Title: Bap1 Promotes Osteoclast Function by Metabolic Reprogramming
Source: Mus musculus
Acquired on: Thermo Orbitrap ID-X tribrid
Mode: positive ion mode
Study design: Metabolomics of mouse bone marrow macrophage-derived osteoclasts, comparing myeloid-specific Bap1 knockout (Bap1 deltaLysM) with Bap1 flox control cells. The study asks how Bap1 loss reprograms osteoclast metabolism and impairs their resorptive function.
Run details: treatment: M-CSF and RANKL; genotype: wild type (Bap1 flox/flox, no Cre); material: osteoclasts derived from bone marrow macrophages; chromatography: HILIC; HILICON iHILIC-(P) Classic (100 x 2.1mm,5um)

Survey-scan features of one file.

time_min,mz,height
7.09,333.188,2.2e4
7.09,429.246,1.1e4
7.09,141.066,8.1e3
7.09,130.123,6.6e3
7.12,530.299,1.3e5
7.12,104.071,8.6e4
7.12,538.530,5.5e4
7.12,552.284,4.8e4
7.12,214.091,3.5e4
7.12,368.524,3.2e4
7.12,191.066,2.6e4
7.12,305.182,2.6e4
7.12,409.895,2.5e4
7.12,614.338,2.3e4
7.12,272.172,2.2e4
7.12,303.178,1.7e4
7.12,165.113,1.6e4
7.12,377.178,1.6e4
7.12,322.070,1.5e4
7.12,202.109,1.2e4
7.12,414.161,1.0e4
7.12,137.096,9.5e3
7.12,192.088,8.7e3
7.12,347.167,8.5e3
7.12,185.092,8.5e3
7.12,310.087,8.1e3
7.12,179.107,7.1e3
7.12,155.081,6.4e3
7.12,182.154,4.4e3
7.15,604.385,6.2e4
7.15,463.588,5.0e4
7.15,275.171,4.8e4
7.15,538.781,4.1e4
7.15,329.193,4.1e4
7.15,289.162,3.6e4
7.15,148.060,3.3e4
7.15,304.162,3.1e4
7.15,348.070,2.5e4
7.15,568.838,1.7e4
7.15,460.252,1.6e4
7.15,259.113,1.6e4
7.15,346.208,1.1e4
7.15,121.101,7.9e3
7.15,121.076,6.2e3
7.18,301.187,1.2e5
7.18,218.125,8.0e4
7.18,261.156,3.6e4
7.18,663.326,2.7e4
7.18,612.817,2.3e4
7.18,415.212,1.6e4
7.18,338.076,1.2e4
7.18,680.480,1.2e4
7.18,150.091,1.0e4
7.18,653.112,9.9e3
7.18,539.282,8.3e3
7.18,112.076,7.9e3
7.18,237.911,7.5e3
7.18,390.198,5.6e3
7.21,522.203,2.3e4
7.21,420.220,1.8e4
7.21,644.300,1.7e4
7.21,190.107,1.4e4
7.21,133.063,1.1e4
7.21,438.264,1.0e4
7.21,379.730,9.7e3
7.21,99.075,7.5e3
7.21,149.071,6.7e3
7.21,199.181,6.3e3
7.21,114.055,6.0e3
7.24,88.076,3.5e4
7.24,375.199,3.2e4
7.24,233.915,3.0e4
7.24,469.050,1.9e4
7.24,390.210,1.4e4
7.24,129.077,1.2e4
7.24,169.097,1.1e4
7.24,136.087,9.1e3
7.24,116.090,8.0e3
7.24,245.150,7.0e3
7.24,137.065,5.1e3
7.24,114.068,4.9e3
7.27,262.140,2.1e4
7.27,111.067,1.6e4
7.27,243.026,1.6e4
7.27,261.037,1.3e4
7.27,329.157,1.2e4
7.27,483.244,1.2e4
7.27,190.119,1.0e4
7.27,250.051,1.0e4
7.27,283.019,9.7e3
7.27,70.065,8.6e3
7.27,180.138,7.7e3
7.27,140.082,7.7e3
7.27,708.256,7.6e3
7.27,243.074,7.5e3
7.27,162.009,6.9e3
7.27,782.568,6.6e3
7.31,114.066,9.3e4
7.31,314.692,3.9e4
7.31,532.187,3.8e4
